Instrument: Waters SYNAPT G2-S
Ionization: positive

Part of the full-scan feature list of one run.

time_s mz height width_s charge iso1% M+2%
222 411.7534 1.6e2 28 - - -
222 210.9427 1.3e2 31 - - -
227 309.9360 1.6e3 268 - - -
227 172.9770 8.5e2 56 - - -
227 197.9138 6.4e2 107 - - -
227 101.9399 6.3e2 44 - - -
227 214.9169 5.3e2 184 - - -
227 288.9193 5.0e2 87 - - -
227 213.1603 4.6e2 15 - - -
227 169.9327 4.0e2 69 - - -
227 242.8905 3.5e2 89 - - -
227 207.9848 2.9e2 84 - - -
227 317.1909 2.9e2 36 - - -
227 131.9742 2.2e2 40 - - -
227 201.9257 2.2e2 49 - - -
227 161.0970 1.9e2 56 - - -
227 307.9408 1.7e2 48 - - -
227 178.1228 1.6e2 59 - - -
230 201.8871 6.2e2 64 - - -
230 219.9298 5.2e2 36 - - -
230 188.0194 4.0e2 61 - - -
230 258.8872 3.4e2 44 - - -
230 331.8843 2.8e2 140 - - -
230 385.8358 2.7e2 48 - - -
230 405.2082 2.3e2 20 - - -
230 755.1218 2.1e2 36 - - -
230 104.9550 2.1e2 40 - - -
230 156.9628 1.9e2 23 - - -
230 166.9322 1.7e2 48 - - -
230 152.9795 1.6e2 36 - - -
230 221.1627 1.5e2 99 - - -
234 125.9862 7.7e2 245 - - -
234 131.9504 7.0e2 216 - - -
234 262.8588 4.4e2 31 - - -
234 249.1098 4.3e2 44 - - -
234 248.9057 3.2e2 68 - - -
234 313.8804 3.1e2 64 - - -
234 193.9358 2.4e2 24 - - -
234 226.9510 2.3e2 41 - - -
234 756.1261 1.9e2 48 - - -
234 228.8833 1.9e2 36 - - -
234 279.1549 1.3e2 33 - - -
234 153.0913 1.3e2 40 - - -
234 189.9340 1.1e2 48 - - -
238 126.9714 2.2e3 256 - - -
238 266.9141 6.1e2 127 - - -
238 282.2201 4.3e2 64 - - -
238 285.8806 3.6e2 192 - - -
238 110.9605 2.0e2 124 - - -
238 110.9770 1.9e2 23 - - -
238 100.9322 1.9e2 84 - - -
238 225.9128 1.8e2 44 - - -
238 132.9542 1.5e2 59 - - -
238 358.8399 1.3e2 36 - - -
242 269.9111 1.5e3 79 - - -
242 257.1346 8.5e2 21 - - -
242 220.1114 5.7e2 72 - - -
242 103.9556 4.0e2 196 - - -
242 367.8254 3.6e2 33 - - -
242 247.8952 3.6e2 52 - - -
242 119.0883 3.1e2 160 - - -
242 234.8613 3.0e2 123 - - -
242 411.7590 2.5e2 23 - - -
242 255.0601 2.1e2 52 - - -
242 154.9648 1.9e2 28 - - -
242 194.0057 1.8e2 36 - - -
242 158.0030 1.6e2 92 - - -
247 213.9222 7.2e2 176 - - -
247 279.8640 5.9e2 179 - - -
247 250.9533 4.9e2 92 - - -
247 159.9563 4.0e2 24 - - -
247 263.9046 3.9e2 20 - - -
247 128.9710 2.6e2 80 - - -
247 100.5103 2.4e2 120 - - -
247 125.9728 1.9e2 112 - - -
247 361.2212 1.9e2 31 - - -
247 119.9567 1.7e2 120 - - -
247 429.2388 1.5e2 56 - - -
250 117.9348 1.7e3 264 - - -
250 170.0962 1.1e3 260 - - -
250 210.9298 3.0e2 56 - - -
250 303.8830 2.4e2 95 - - -
255 241.0678 1.9e3 12 - - -
255 192.9296 5.6e2 95 - - -
255 181.0468 4.8e2 12 - - -
255 169.9136 2.7e2 36 - - -
255 168.9180 2.5e2 41 - - -
255 115.9789 1.8e2 41 - - -
258 549.1818 1.9e3 16 1 24 61
258 149.0235 4.2e2 72 - - -
258 255.8782 3.0e2 181 - - -
258 165.0458 2.8e2 20 - - -
258 206.9481 2.8e2 191 - - -
258 144.9824 2.4e2 123 - - -
258 156.9658 1.4e2 40 - - -
262 194.9537 1.4e2 52 - - -
266 269.9182 5.7e2 44 - - -
266 475.1435 4.4e2 40 - - -
266 239.0869 4.1e2 97 - - -
266 344.0912 3.6e2 28 - - -
266 381.0811 3.0e2 36 - - -
266 143.9807 2.9e2 268 - - -
266 361.2171 2.9e2 48 - - -
266 104.0086 2.4e2 56 - - -
266 135.0440 2.2e2 63 - - -
266 221.1166 2.1e2 36 - - -
266 185.8837 1.5e2 36 - - -
270 171.1015 1.2e3 16 - - -
270 141.9716 9.3e2 16 - - -
270 338.0106 6.2e2 16 - - -
270 291.0477 6.1e2 20 - - -
270 311.1459 4.8e2 33 - - -
270 153.0222 3.7e2 16 - - -
270 101.9646 3.0e2 36 - - -
270 105.9625 2.5e2 91 - - -
270 458.8993 2.5e2 108 - - -
270 226.1585 2.0e2 64 - - -
270 184.0155 1.5e2 23 - - -
270 223.0938 1.5e2 31 - - -
270 243.1189 1.4e2 44 - - -
275 277.1011 7.6e2 25 - - -
275 199.1782 2.4e2 43 - - -
275 178.0348 2.2e2 48 - - -
275 109.9692 2.0e2 56 - - -
275 182.9616 1.8e2 25 - - -
275 100.9324 1.6e2 52 - - -
278 286.0490 5.0e2 40 - - -
278 177.9008 4.0e2 51 - - -
278 152.9221 3.8e2 51 - - -
278 269.1348 3.5e2 25 - - -
278 295.8712 2.1e2 36 - - -
278 153.9198 2.1e2 56 - - -
278 131.9664 1.6e2 40 - - -
278 158.0029 1.4e2 59 - - -
283 237.1098 4.8e2 12 - - -
283 245.1166 2.8e2 23 - - -
283 211.9293 2.4e2 56 - - -
283 297.8355 1.5e2 23 - - -
283 132.9544 1.4e2 20 - - -
286 287.9189 4.9e2 104 - - -
286 133.9119 4.6e2 59 - - -
286 177.1275 4.0e2 28 - - -
286 405.2429 3.7e2 43 - - -
286 174.1273 3.5e2 48 - - -
286 241.8849 3.4e2 40 - - -
286 185.9275 3.2e2 87 - - -
286 243.8984 2.5e2 79 - - -
286 373.8140 1.7e2 28 - - -
286 133.9750 1.7e2 52 - - -
286 280.0987 1.7e2 43 - - -
286 142.9881 1.7e2 43 - - -
290 209.9276 1.6e3 249 - - -
290 192.9320 5.4e2 61 - - -
290 220.9341 3.0e2 41 - - -
290 168.9230 2.8e2 28 - - -
290 240.8933 2.1e2 36 - - -
290 190.9532 1.8e2 52 - - -
294 269.9104 1.5e3 97 - - -
294 188.9376 6.4e2 80 - - -
294 161.0962 5.3e2 40 - - -
294 116.9751 4.7e2 64 - - -
294 196.8860 3.4e2 76 - - -
294 133.0639 3.3e2 92 - - -
294 331.8811 3.3e2 31 - - -
294 239.9559 2.7e2 36 - - -
294 235.1292 2.7e2 44 - - -
294 411.7590 2.1e2 35 - - -
294 134.9423 1.4e2 31 - - -
298 142.9663 1.2e3 184 - - -
298 301.0741 4.9e2 89 - - -
298 124.9642 4.1e2 40 - - -
298 228.8888 3.1e2 51 - - -
298 174.9375 2.8e2 115 - - -
298 178.9096 2.6e2 31 - - -
298 189.9457 2.5e2 63 - - -
298 212.8812 2.2e2 40 - - -
298 124.0868 2.2e2 84 - - -
298 236.1679 1.7e2 64 - - -
303 223.9066 7.2e2 148 - - -
303 246.8947 4.7e2 43 - - -
303 197.9082 4.5e2 84 - - -
303 291.8595 4.4e2 97 - - -
303 192.9230 4.3e2 23 - - -
303 230.8896 3.8e2 24 - - -
303 210.9404 3.1e2 56 - - -
303 335.8593 3.0e2 84 - - -
303 140.9883 2.1e2 80 - - -
303 145.9541 2.0e2 51 - - -
303 249.1083 1.6e2 20 - - -
303 231.9587 1.5e2 51 - - -
306 192.9482 1.7e3 235 - - -
306 114.9710 1.6e3 92 - - -
306 184.8850 9.8e2 224 - - -
306 101.9401 5.3e2 107 - - -
306 335.1833 4.2e2 28 - - -
306 216.9312 2.7e2 61 - - -
306 110.9607 2.3e2 52 - - -
306 311.8344 1.9e2 36 - - -
306 193.9449 1.4e2 36 - - -
306 267.9514 1.3e2 36 - - -
